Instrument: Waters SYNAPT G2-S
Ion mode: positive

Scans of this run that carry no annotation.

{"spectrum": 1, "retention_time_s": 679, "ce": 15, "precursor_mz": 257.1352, "mz_array": [119.9675, 124.1031, 135.0085, 146.0952, 148.0783, 198.1082, 200.0855, 202.0807, 219.0663, 219.9700, 241.9004, 243.1877, 246.2453], "intensity_array": [40, 100, 38, 25, 32, 27, 32, 27, 46, 36, 39, 41, 27]}

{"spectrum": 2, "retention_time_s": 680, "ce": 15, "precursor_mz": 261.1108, "mz_array": [106.0652, 121.0757, 132.0677, 137.0473, 145.1022, 177.0135, 230.0971, 244.8867], "intensity_array": [72, 100, 44, 54, 59, 38, 38, 41]}

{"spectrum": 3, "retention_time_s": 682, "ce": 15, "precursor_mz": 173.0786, "mz_array": [104.8719, 105.9679, 111.1065, 112.9291, 114.0681, 117.0565, 128.0466, 130.0666, 134.9912, 136.0904, 137.8236, 139.8499, 144.0810, 145.0905, 150.9867, 162.9167, 167.0414, 173.0774], "intensity_array": [33, 32, 29, 53, 100, 37, 30, 49, 64, 58, 25, 24, 79, 54, 41, 32, 56, 53]}

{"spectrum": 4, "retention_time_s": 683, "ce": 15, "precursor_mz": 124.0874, "mz_array": [114.2607, 124.0835, 124.0879], "intensity_array": [100, 41, 86]}

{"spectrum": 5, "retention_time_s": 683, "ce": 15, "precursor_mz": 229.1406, "mz_array": [100.9725, 111.0919, 121.0740, 124.0883, 130.0664, 132.0802, 142.9931, 148.0813, 152.1466, 155.0484, 157.1034, 182.1728, 191.1512, 203.1328, 229.1425], "intensity_array": [19, 26, 32, 33, 25, 36, 27, 29, 17, 21, 29, 19, 32, 20, 100]}

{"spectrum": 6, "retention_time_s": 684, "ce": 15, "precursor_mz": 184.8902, "mz_array": [103.0281, 112.8794, 157.0908, 168.0546, 173.1059], "intensity_array": [62, 56, 65, 69, 100]}

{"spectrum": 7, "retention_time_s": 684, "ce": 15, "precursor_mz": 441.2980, "mz_array": [168.8932, 239.9931, 245.0010, 266.8673, 319.1892, 330.3622, 357.1412, 384.9425, 400.9869], "intensity_array": [68, 82, 82, 100, 54, 50, 82, 64, 86]}

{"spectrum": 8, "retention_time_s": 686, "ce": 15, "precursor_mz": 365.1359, "mz_array": [125.9635, 126.1348, 132.8893, 145.0492, 170.1264, 195.0334, 207.8976, 208.1443, 229.8502, 237.2367, 239.8302, 240.2518, 243.1029, 273.3404, 274.9527, 276.0793, 278.1618, 309.3767, 313.0473, 313.3876, 326.2616, 330.1788, 339.0042, 340.0675, 345.1835, 350.2999, 353.8042, 365.1359], "intensity_array": [87, 53, 47, 42, 47, 60, 45, 48, 58, 47, 62, 60, 52, 63, 50, 62, 62, 100, 47, 48, 47, 62, 75, 65, 53, 80, 95, 70]}

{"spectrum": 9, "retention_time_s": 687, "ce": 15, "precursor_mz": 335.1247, "mz_array": [184.8869, 194.1000, 195.8710, 200.8575, 207.0565, 212.1296, 255.1199, 267.0948, 272.9803, 280.0750, 293.1501, 308.0740, 309.2484, 309.9651, 335.1263], "intensity_array": [30, 27, 75, 29, 100, 39, 38, 39, 43, 57, 27, 39, 30, 38, 25]}

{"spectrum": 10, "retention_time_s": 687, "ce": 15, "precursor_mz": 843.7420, "mz_array": [183.2363, 331.8753, 370.1570, 401.9061, 439.3871, 443.2286, 453.1540, 471.5480, 474.7151, 485.1613, 499.9303, 509.4653, 511.1714, 514.8694, 552.5135, 566.5260, 573.4727, 597.7609, 611.0152, 641.0949, 707.4932, 713.5751, 742.0484, 759.2661, 760.9884, 841.7197, 843.7375, 843.7498], "intensity_array": [8, 10, 9, 7, 7, 18, 14, 7, 8, 16, 12, 8, 12, 8, 11, 15, 16, 9, 8, 7, 8, 10, 8, 9, 7, 7, 100, 28]}

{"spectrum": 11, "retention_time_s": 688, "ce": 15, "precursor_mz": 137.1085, "mz_array": [110.0139, 137.1070], "intensity_array": [100, 82]}

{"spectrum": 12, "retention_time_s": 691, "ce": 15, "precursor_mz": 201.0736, "mz_array": [118.0542, 119.0876, 144.0555, 156.0700], "intensity_array": [80, 44, 60, 100]}

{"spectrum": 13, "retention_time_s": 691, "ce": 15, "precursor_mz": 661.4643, "mz_array": [224.7846, 270.8692, 367.0192, 388.8460, 426.5210, 439.2023, 463.0702, 503.3166, 503.3692, 505.0155, 531.4404, 661.4637], "intensity_array": [87, 100, 70, 70, 65, 74, 70, 70, 61, 61, 65, 65]}

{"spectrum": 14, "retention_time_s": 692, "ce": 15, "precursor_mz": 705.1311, "mz_array": [106.0727, 140.0697, 180.0906, 204.9212, 215.9834, 222.9272, 250.9366, 263.0278, 279.6915, 305.0404, 330.7418, 357.1477, 367.1618, 368.1599, 421.2204, 468.1328, 483.7682, 542.1964, 578.4924, 705.1219], "intensity_array": [21, 19, 27, 20, 27, 26, 23, 20, 20, 43, 20, 38, 27, 24, 20, 33, 20, 33, 22, 100]}

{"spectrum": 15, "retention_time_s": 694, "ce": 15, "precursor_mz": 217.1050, "mz_array": [102.0466, 106.0481, 109.1408, 110.0214, 116.0608, 117.0696, 118.0648, 122.0296, 123.0997, 128.0639, 130.9752, 136.0573, 136.0899, 140.1318, 143.0065, 151.8696, 153.8280, 157.0784, 162.0925, 165.1944, 173.1103, 177.0928, 177.1171, 182.7989, 191.2297, 199.0814, 202.0783, 207.8858], "intensity_array": [86, 34, 41, 33, 48, 55, 38, 38, 100, 33, 55, 52, 34, 40, 34, 29, 41, 33, 32, 40, 76, 57, 38, 34, 31, 29, 34, 40]}

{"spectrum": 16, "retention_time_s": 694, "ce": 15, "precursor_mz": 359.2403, "mz_array": [108.0310, 119.0835, 202.8386, 205.2033, 214.2645, 216.9023, 220.9379, 224.8685, 227.0260, 229.1223, 243.0812, 244.1183, 253.0559, 268.2964, 272.2411, 280.9377, 281.0562, 285.9320, 296.9290, 318.7672, 321.1506, 329.9657, 334.2028, 359.2390], "intensity_array": [7, 14, 10, 13, 10, 10, 17, 12, 6, 5, 6, 6, 11, 9, 7, 7, 7, 8, 12, 5, 7, 6, 5, 100]}

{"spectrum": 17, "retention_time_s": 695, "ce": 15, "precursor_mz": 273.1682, "mz_array": [107.0850, 120.0813, 130.0536, 174.1256, 178.0753, 187.1021, 197.1164, 248.3125], "intensity_array": [83, 34, 100, 56, 51, 46, 54, 51]}

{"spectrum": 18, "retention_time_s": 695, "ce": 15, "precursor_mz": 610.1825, "mz_array": [147.0668, 149.0460, 221.0783, 221.0837, 222.0861, 265.0179, 266.9988, 267.9983, 268.9976, 281.0464, 281.0525, 282.0495, 282.0574, 283.0491, 285.0092, 295.7094, 327.9630, 343.0812, 353.1073, 355.0702, 356.0683, 357.0578, 357.0664, 357.0774, 400.9782, 400.9863, 401.9899, 415.9294], "intensity_array": [28, 8, 10, 44, 7, 19, 58, 29, 15, 13, 35, 6, 5, 23, 5, 5, 6, 7, 6, 100, 18, 5, 28, 6, 6, 11, 10, 7]}

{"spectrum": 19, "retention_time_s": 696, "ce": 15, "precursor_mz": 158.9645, "mz_array": [143.0610], "intensity_array": [100]}

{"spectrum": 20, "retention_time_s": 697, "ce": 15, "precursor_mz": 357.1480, "mz_array": [146.0878, 148.0290, 149.9898, 158.0885, 173.9034, 182.0839, 185.7807, 185.9307, 200.1876, 216.9729, 219.7452, 258.8477, 261.8589, 262.0195, 277.8399, 283.3353, 306.8833, 308.8603, 310.1039, 317.8993, 324.2160, 329.0745, 330.3222, 336.6938, 337.2711, 338.2321, 339.8136, 340.0242], "intensity_array": [100, 50, 62, 52, 88, 48, 54, 71, 52, 71, 77, 52, 48, 71, 65, 58, 58, 79, 77, 48, 71, 50, 75, 52, 96, 58, 60, 94]}

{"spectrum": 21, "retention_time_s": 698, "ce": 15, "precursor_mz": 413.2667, "mz_array": [105.0690, 123.0609, 148.0669, 176.1560, 184.8922, 232.2110, 237.9431, 258.0714, 268.2140, 292.2043, 301.1407, 329.1974, 339.0447, 357.1477, 374.1684, 376.7432, 383.8613, 383.9208, 388.8179, 396.3748, 407.4748, 411.0009, 411.1158, 413.2608], "intensity_array": [31, 40, 18, 39, 23, 20, 25, 22, 33, 20, 29, 29, 31, 72, 33, 22, 41, 19, 31, 25, 17, 37, 40, 100]}

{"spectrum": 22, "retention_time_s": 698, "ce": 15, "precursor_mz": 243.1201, "mz_array": [106.0649, 107.9689, 124.0869, 133.0780, 136.0609, 147.8891, 148.0926, 156.0914, 169.8415, 169.9355, 175.8796, 184.8839, 185.0598, 215.2286, 218.0820, 225.1139], "intensity_array": [38, 36, 100, 45, 40, 43, 57, 52, 36, 36, 55, 57, 52, 95, 95, 33]}

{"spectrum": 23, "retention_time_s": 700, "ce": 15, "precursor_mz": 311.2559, "mz_array": [132.0667, 152.7711, 175.0360, 279.5417], "intensity_array": [100, 54, 49, 46]}

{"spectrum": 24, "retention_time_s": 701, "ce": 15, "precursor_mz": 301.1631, "mz_array": [128.0489, 133.0783, 200.1444, 204.1751, 245.1040, 255.1584], "intensity_array": [58, 64, 100, 85, 79, 79]}

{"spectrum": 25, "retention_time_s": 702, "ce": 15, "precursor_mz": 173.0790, "mz_array": [106.0621, 108.0674, 110.9454, 119.8461, 129.0006, 130.8223, 131.0711, 132.0677, 132.0806, 133.0803, 136.0829, 138.0733, 143.0734, 144.0800, 150.1800, 170.9075], "intensity_array": [36, 32, 28, 26, 36, 25, 25, 49, 33, 31, 26, 38, 100, 43, 51, 26]}

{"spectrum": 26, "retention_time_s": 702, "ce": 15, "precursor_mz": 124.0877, "mz_array": [124.0846], "intensity_array": [100]}

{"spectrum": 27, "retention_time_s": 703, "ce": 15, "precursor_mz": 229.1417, "mz_array": [146.0943, 148.0903, 155.0645, 157.0763, 163.0258, 164.9881, 171.0685, 171.0903, 171.1074, 173.0805, 173.0849, 173.1088, 174.0831, 174.1051, 189.1088, 190.0970, 211.1229, 229.1423], "intensity_array": [32, 18, 30, 32, 22, 22, 14, 22, 38, 14, 36, 19, 14, 38, 18, 21, 14, 100]}

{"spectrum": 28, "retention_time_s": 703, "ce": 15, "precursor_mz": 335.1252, "mz_array": [154.9700, 183.0585, 191.1059, 200.1189, 200.1554, 203.0643, 208.0656, 212.1488, 259.1330, 281.7162, 287.7939], "intensity_array": [63, 33, 28, 37, 54, 32, 100, 42, 46, 37, 25]}

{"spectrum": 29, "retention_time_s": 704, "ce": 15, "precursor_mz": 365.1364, "mz_array": [126.9755, 231.9440, 290.1715, 306.9727, 327.2138], "intensity_array": [33, 41, 57, 100, 50]}

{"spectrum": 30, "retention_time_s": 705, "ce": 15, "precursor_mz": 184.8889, "mz_array": [101.8789, 102.0886, 102.9631, 103.0237, 106.0004, 112.0024, 121.9629, 125.8842, 128.0472, 133.0746, 135.0196, 135.0932, 142.1544, 142.8184, 142.8276, 148.0979, 168.9930, 169.0894, 170.9354, 173.0944, 178.1436], "intensity_array": [63, 32, 38, 27, 29, 85, 60, 44, 42, 27, 29, 100, 27, 50, 27, 53, 60, 52, 38, 42, 44]}

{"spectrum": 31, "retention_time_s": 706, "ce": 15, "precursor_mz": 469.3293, "mz_array": [168.8555, 197.9211, 198.9953, 257.0928, 272.7501, 279.8211, 295.8172, 311.3521, 312.1021, 324.9289, 326.8675, 330.1767, 351.2907, 353.1607, 361.9964, 371.1653, 408.3159, 409.9034, 444.4422, 469.3346], "intensity_array": [28, 24, 26, 85, 32, 19, 31, 20, 20, 38, 26, 27, 42, 31, 43, 39, 38, 20, 23, 100]}

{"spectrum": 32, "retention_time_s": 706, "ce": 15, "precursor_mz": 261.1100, "mz_array": [150.0743, 153.1377, 206.1099, 206.1933, 229.8172, 243.7419, 245.0151], "intensity_array": [39, 42, 42, 50, 100, 53, 79]}

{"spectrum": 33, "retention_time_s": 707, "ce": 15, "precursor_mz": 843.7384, "mz_array": [242.9290, 278.9146, 300.2650, 347.2835, 352.8965, 376.0058, 403.8069, 439.0312, 462.0147, 478.3547, 484.7234, 493.1249, 504.8898, 563.0032, 573.4861, 587.5007, 588.5072, 597.2422, 603.7892, 611.8274, 673.6890, 717.2418, 772.5970, 774.8038, 796.1094, 817.3738, 817.4799, 843.7409], "intensity_array": [8, 6, 6, 9, 6, 9, 6, 14, 8, 7, 7, 5, 6, 30, 14, 14, 7, 17, 7, 13, 7, 24, 7, 9, 6, 20, 8, 100]}

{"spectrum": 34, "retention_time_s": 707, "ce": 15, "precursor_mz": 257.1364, "mz_array": [170.1024, 176.1156, 196.0822, 199.1529, 201.1169, 203.1915, 216.1239], "intensity_array": [25, 100, 20, 72, 23, 19, 33]}

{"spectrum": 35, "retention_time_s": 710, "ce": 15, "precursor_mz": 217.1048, "mz_array": [110.9798, 114.1333, 116.9525, 119.0620, 125.9015, 131.0703, 136.8832, 137.0968, 146.0723, 150.0863, 153.0509, 153.0861, 163.0535, 170.9416, 176.1150, 181.8068, 191.1242, 192.7858, 195.9031, 202.0750, 210.8772, 213.8167, 214.8535, 217.1075], "intensity_array": [38, 74, 62, 52, 30, 86, 36, 68, 38, 38, 54, 46, 46, 28, 37, 42, 38, 50, 66, 56, 36, 40, 56, 100]}

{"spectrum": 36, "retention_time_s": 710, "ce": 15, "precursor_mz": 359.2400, "mz_array": [121.9179, 125.0312, 128.8863, 130.9714, 186.1114, 224.0312, 231.8014, 231.8406, 241.0612, 255.1515, 275.3173, 283.0846, 296.7910, 298.0498, 299.2113, 307.2938, 310.0191, 316.3806, 321.1501, 323.8635, 332.1581, 335.6985, 354.7802, 359.2408], "intensity_array": [7, 7, 9, 14, 13, 8, 10, 9, 11, 17, 8, 14, 11, 10, 7, 17, 15, 10, 8, 12, 21, 7, 15, 100]}

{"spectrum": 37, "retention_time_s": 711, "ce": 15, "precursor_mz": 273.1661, "mz_array": [110.0705, 115.0570, 137.0936, 145.0769, 173.8542, 179.8000, 182.0726, 182.0904, 200.1271, 205.7823, 210.0972, 211.0131, 228.0864, 228.0929, 235.1501, 261.8700, 273.1626], "intensity_array": [25, 37, 29, 25, 27, 27, 63, 32, 24, 32, 25, 70, 63, 46, 61, 63, 100]}

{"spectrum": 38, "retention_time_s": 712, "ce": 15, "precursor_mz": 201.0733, "mz_array": [155.1019, 176.6323, 186.0905, 189.1049], "intensity_array": [60, 90, 100, 83]}

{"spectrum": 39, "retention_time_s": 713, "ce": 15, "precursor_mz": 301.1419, "mz_array": [104.8652, 112.9085, 116.1099, 136.0852, 153.0905, 170.2059, 174.7834, 177.9640, 180.1274, 185.9205, 186.9102, 192.1283, 195.8694, 206.1929, 209.8723, 211.1196, 220.7762, 226.7574, 233.2018, 235.8569, 241.2325, 269.3174, 274.2563, 279.8392, 282.8470, 284.2307, 287.0768, 292.8966], "intensity_array": [87, 59, 82, 79, 79, 100, 67, 64, 64, 74, 77, 82, 69, 100, 64, 100, 92, 64, 69, 69, 77, 72, 87, 77, 72, 62, 92, 85]}

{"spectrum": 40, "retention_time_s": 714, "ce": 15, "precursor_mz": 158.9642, "mz_array": [118.0634, 123.0680, 128.0499, 145.0749], "intensity_array": [55, 87, 48, 100]}

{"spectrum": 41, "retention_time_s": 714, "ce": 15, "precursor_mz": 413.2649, "mz_array": [183.0649, 184.8909, 186.9143, 202.9709, 224.9059, 260.8135, 271.8050, 293.0714, 329.8558, 336.6684, 338.6833, 361.7012, 367.1309, 369.2635, 406.9252, 413.2710], "intensity_array": [26, 53, 67, 39, 28, 32, 42, 60, 32, 60, 39, 25, 65, 100, 42, 54]}

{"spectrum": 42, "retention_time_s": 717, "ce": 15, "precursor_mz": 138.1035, "mz_array": [106.9185, 107.9812, 108.1111, 112.0956, 116.8756, 118.1612, 121.9320, 121.9410, 129.0819, 131.0445, 138.1008], "intensity_array": [56, 97, 73, 77, 70, 63, 50, 100, 50, 53, 97]}

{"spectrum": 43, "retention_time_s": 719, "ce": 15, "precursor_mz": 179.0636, "mz_array": [105.0436, 106.0751, 119.0714, 136.0180, 136.0238, 138.1018, 140.1175, 164.0405], "intensity_array": [62, 45, 43, 100, 19, 34, 39, 64]}

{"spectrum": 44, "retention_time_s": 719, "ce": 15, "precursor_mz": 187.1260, "mz_array": [119.0619, 132.0561, 140.9513, 148.1111, 149.0839, 174.0916], "intensity_array": [100, 67, 50, 50, 50, 73]}

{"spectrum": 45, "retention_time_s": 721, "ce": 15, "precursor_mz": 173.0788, "mz_array": [103.0536, 104.1301, 105.1412, 107.0609, 114.1295, 118.1459, 118.9266, 122.0812, 132.0809, 136.0486, 140.9757, 144.0802, 144.9208, 146.9198, 149.8249, 151.9763, 152.1913, 153.9468, 158.0802, 158.0984, 162.0780, 162.0841, 166.0766], "intensity_array": [45, 43, 73, 37, 63, 29, 37, 29, 45, 29, 43, 100, 43, 59, 43, 29, 33, 29, 51, 84, 35, 55, 29]}

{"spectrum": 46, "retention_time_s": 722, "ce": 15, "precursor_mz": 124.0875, "mz_array": [102.0459, 106.0660, 124.0848], "intensity_array": [74, 45, 100]}

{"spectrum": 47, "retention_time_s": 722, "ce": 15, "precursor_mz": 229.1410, "mz_array": [130.0659, 134.0962, 148.0861, 149.0815, 159.1094, 161.0952, 173.0928, 174.1254, 188.0799, 190.1145, 229.1412], "intensity_array": [25, 24, 29, 32, 36, 100, 24, 51, 24, 31, 38]}

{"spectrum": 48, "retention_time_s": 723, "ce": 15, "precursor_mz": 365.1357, "mz_array": [186.8759, 193.0828, 209.1505, 299.1980, 325.1068, 365.1314], "intensity_array": [46, 35, 34, 50, 28, 100]}

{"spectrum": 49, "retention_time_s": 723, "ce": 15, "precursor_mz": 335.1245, "mz_array": [149.0248, 185.0577, 189.1154, 193.1060, 267.1349, 281.1414, 291.1589], "intensity_array": [53, 100, 37, 53, 77, 58, 42]}

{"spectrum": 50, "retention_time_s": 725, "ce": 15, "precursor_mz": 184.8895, "mz_array": [102.9826, 104.8670, 105.0678, 107.1183, 122.0455, 127.9550, 129.8309, 139.9053, 142.8968, 143.0989, 143.1848, 145.0917, 158.0540, 178.0278], "intensity_array": [74, 66, 42, 50, 95, 74, 50, 100, 71, 39, 50, 71, 37, 58]}

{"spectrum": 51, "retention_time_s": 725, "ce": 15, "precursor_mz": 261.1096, "mz_array": [109.0849, 135.0972, 141.0724, 176.0366, 178.0048, 180.2197, 185.0306, 204.1369, 207.0256, 217.8269, 233.8805, 245.2338, 247.1663], "intensity_array": [52, 100, 48, 48, 65, 93, 62, 83, 52, 62, 90, 83, 62]}
